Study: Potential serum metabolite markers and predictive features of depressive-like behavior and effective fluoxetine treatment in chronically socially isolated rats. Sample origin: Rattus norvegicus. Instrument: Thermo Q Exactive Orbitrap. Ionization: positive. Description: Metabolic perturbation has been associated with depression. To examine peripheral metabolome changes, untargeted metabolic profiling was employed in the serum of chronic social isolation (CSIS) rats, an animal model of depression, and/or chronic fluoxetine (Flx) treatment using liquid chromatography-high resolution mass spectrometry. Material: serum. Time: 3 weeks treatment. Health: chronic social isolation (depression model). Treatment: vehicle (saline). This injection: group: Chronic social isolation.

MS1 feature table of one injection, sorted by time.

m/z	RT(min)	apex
239.0963	14.06	3.5e4
182.0089	14.06	3.1e4
145.0970	14.06	2.8e4
202.1223	14.06	2.3e4
71.0686	14.06	1.9e4
90.0548	14.12	1.4e6
231.1697	14.12	8.0e5
416.0654	14.12	4.5e4
147.1125	14.17	4.5e4
83.0814	14.17	3.4e4
225.1957	14.17	1.7e4
161.1281	14.23	8.3e4
173.1282	14.23	5.4e4
226.1544	14.23	3.7e4
365.0686	14.23	3.4e4
126.0183	14.23	2.8e4
300.2009	14.23	2.1e4
351.1573	14.23	1.8e4
144.9819	14.28	1.2e6
130.1588	14.28	5.8e5
74.0600	14.28	4.6e5
60.0558	14.28	4.5e5
141.1132	14.28	4.1e5
239.0690	14.28	1.7e5
124.0886	14.28	1.3e5
393.2967	14.28	6.2e4
254.1493	14.28	4.6e4
156.0418	14.28	3.5e4
239.1383	14.28	3.4e4
136.0480	14.28	2.8e4
128.0816	14.28	2.6e4
783.5680	14.28	2.2e4
105.9533	14.28	1.7e4
120.0806	14.39	2.2e5
70.0651	14.39	1.9e5
135.0026	14.39	1.3e5
299.1822	14.39	3.0e4
192.1016	14.39	2.0e4
344.2269	14.39	1.8e4
134.0810	14.39	1.7e4
